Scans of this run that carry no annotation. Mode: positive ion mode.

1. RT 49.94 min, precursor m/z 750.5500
mz,intensity
184.0146,6
359.2593,12
361.2546,18
364.2554,100
387.2658,43
390.2704,68
392.2903,51
609.5505,16
707.5309,25
732.5685,32

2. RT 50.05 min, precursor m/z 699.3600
mz,intensity
305.2705,8
306.3368,5
307.2804,5
323.2922,56
324.3185,23
325.2958,31
339.9819,9
341.0023,5
341.9851,13
682.2388,100

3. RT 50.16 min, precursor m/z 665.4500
mz,intensity
441.2056,1
495.2629,2
496.2657,9
497.2680,12
551.3245,5
552.3276,44
553.3306,96
608.3893,21
609.3925,100
665.4543,36

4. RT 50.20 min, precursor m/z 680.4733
mz,intensity
184.0943,8
311.2697,48
537.4084,6
539.7050,6
568.3862,6
623.5062,12
624.4117,100
625.0483,7
662.4700,33
663.4822,16

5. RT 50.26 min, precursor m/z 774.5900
mz,intensity
184.0375,100
184.9910,10
186.0203,3
385.2927,4
390.2824,13
631.7097,3
632.6609,5
633.5963,49
651.5656,3
731.5561,33

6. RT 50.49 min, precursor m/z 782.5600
mz,intensity
184.0199,78
599.5264,11
613.6483,3
627.5820,16
639.6082,8
640.6061,21
641.6013,100
642.2335,4
722.5988,4
723.5321,64

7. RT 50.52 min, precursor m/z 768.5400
mz,intensity
184.0458,15
341.2888,1
627.5812,100
628.2670,4
709.5659,6
725.5596,14

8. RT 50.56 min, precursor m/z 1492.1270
mz,intensity
605.5437,16
720.6940,9
732.5564,54
734.6265,13
746.6041,100
758.7260,11
760.6191,80
772.7075,15
774.6023,13
788.7549,14

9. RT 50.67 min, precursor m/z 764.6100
mz,intensity
124.9988,2
184.0721,100
185.0757,25
186.0763,10

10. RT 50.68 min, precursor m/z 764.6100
mz,intensity
184.0157,100
185.0096,28
186.0162,11
378.2411,8
387.2582,3
404.2634,1
579.5991,1
623.5258,12
746.6019,2

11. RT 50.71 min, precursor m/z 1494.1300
mz,intensity
706.6279,35
732.6984,39
734.6163,81
746.5919,38
747.7188,42
748.6403,28
760.6249,100
762.6575,44
774.6450,29
788.6779,62

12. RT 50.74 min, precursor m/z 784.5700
mz,intensity
184.0123,100
185.0057,4
599.5919,1
600.5322,2
601.5325,5
629.5898,7
643.6063,32
724.5589,11
725.5422,29
741.5233,3

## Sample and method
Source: Homo sapiens
Acquired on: LTQ Orbitrap Velos
Preparation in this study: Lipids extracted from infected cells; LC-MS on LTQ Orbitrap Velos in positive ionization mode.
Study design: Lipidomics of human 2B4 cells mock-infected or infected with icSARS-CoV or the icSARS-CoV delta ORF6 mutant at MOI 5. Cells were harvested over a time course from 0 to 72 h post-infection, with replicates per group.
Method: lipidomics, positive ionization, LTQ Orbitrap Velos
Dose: MOI 5
Treatment: icSARS-CoV infection
Time: 24 h post-infection
Strain: 2B4
Material: cells
Dataset: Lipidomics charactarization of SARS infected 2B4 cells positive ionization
